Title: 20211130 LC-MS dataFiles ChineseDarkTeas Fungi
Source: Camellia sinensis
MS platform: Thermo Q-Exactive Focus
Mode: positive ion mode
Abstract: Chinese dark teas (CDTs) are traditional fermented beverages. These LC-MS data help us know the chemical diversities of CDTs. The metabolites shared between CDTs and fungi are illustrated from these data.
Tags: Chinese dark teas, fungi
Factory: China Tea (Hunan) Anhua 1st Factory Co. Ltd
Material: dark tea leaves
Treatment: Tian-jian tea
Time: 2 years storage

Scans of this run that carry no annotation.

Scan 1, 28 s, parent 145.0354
60.987 26
72.081 16
78.997 56
80.993 21
97.008 158
99.003 58
100.112 104
104.009 33
121.966 12
122.019 999

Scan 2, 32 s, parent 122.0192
56.965 29
58.961 11
60.987 31
78.997 83
79.018 33
80.993 26
84.960 8
88.024 10
97.008 356
99.003 146
104.009 30
116.966 22
120.024 11
122.019 999

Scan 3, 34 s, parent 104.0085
58.066 41
78.997 62
97.008 999
99.003 275

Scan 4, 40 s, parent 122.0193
60.987 32
62.983 5
78.997 99
80.993 25
97.008 285
99.003 128
104.009 36
120.024 6
122.019 999

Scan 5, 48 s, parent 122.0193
60.987 32
78.997 91
80.993 35
97.008 281
99.003 117
104.009 35
122.019 999

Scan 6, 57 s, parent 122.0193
60.987 38
62.983 5
78.997 102
80.993 35
97.008 292
99.003 120
104.008 37
122.019 999

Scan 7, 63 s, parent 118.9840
59.999 18
68.952 999
83.015 27
101.025 191

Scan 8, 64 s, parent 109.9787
58.998 20
68.952 381
68.982 468
73.101 18
74.959 20
77.999 32
82.014 231
86.993 888
87.004 320
100.025 682
105.004 999

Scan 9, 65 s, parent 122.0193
60.987 37
78.997 90
80.993 36
97.008 300
99.003 115
104.009 37
122.019 999

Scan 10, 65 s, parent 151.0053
68.982 313
82.014 363
86.993 466
100.025 573
105.003 314
110.009 225
118.035 138
123.014 17
128.019 999
146.030 185

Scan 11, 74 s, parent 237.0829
57.004 44
60.060 45
90.916 48
117.838 50
147.811 59
149.011 132
150.015 244
177.062 110
207.124 65
213.924 61
219.082 96
237.083 999

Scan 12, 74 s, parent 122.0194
60.987 28
78.997 68
80.993 28
97.008 319
99.003 131
104.009 39
120.024 9
122.019 999

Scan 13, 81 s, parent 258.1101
60.081 98
71.073 21
86.097 220
98.984 44
104.107 999
125.000 226
140.068 48
141.072 67
184.074 87
258.110 619

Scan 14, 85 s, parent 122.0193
51.947 12
56.965 20
60.987 89
78.997 142
80.993 22
97.008 193
99.003 117
104.009 57
122.019 999

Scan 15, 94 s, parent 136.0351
60.987 67
62.938 18
78.997 97
80.993 95
97.008 94
99.003 234
104.009 106
111.023 44
113.019 450
119.035 42
120.023 19
122.019 999
136.035 314

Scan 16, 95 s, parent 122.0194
60.987 76
78.997 136
80.993 30
97.008 173
99.003 131
104.009 71
122.019 999

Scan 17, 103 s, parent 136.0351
60.987 29
78.997 52
80.993 39
95.009 17
97.008 191
99.003 219
104.009 40
111.024 45
113.019 375
122.019 999
136.035 253

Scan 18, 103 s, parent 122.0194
60.987 39
78.997 88
80.993 36
84.960 5
97.008 317
99.003 126
104.009 45
122.019 999

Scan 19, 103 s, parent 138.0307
62.012 25
74.975 25
97.008 30
110.956 28
115.015 415
122.019 111
124.015 999
133.025 67
136.035 66

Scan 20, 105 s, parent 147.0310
55.935 74
60.987 17
78.997 31
80.993 12
82.989 13
97.008 81
99.003 31
100.999 15
106.004 25
122.019 26
124.015 999
128.951 133
142.026 149
147.031 31

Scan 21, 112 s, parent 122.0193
60.987 32
62.983 6
78.997 94
80.993 31
97.008 303
99.003 123
104.009 40
120.024 9
122.019 999

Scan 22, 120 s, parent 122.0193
60.987 29
78.997 96
80.993 29
97.008 301
99.003 124
104.009 43
120.024 10
122.019 999

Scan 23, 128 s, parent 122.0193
60.987 36
78.997 85
80.993 34
97.008 295
99.003 119
104.008 37
122.019 999

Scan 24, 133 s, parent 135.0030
56.965 73
62.982 54
97.008 207
99.003 85
107.086 70
125.019 282
133.008 51
135.003 999

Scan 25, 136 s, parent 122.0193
60.987 33
78.997 90
80.993 28
97.008 296
99.003 119
104.009 37
120.024 9
122.019 999

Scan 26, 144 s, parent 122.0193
60.987 30
78.997 88
80.993 27
97.008 303
99.003 122
104.008 35
122.019 999

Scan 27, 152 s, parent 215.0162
72.081 60
122.160 41
156.043 55
174.013 55
181.849 42
215.016 999

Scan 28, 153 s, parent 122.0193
60.987 91
61.908 8
78.997 151
80.993 39
95.061 10
97.008 206
99.003 122
104.009 48
122.019 999

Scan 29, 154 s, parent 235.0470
50.272 51
58.246 55
65.264 54
66.659 51
84.045 999
212.031 136
235.047 108

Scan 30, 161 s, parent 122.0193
60.987 37
78.997 89
80.993 34
88.023 9
97.008 303
99.003 124
104.009 38
120.024 6
122.019 999
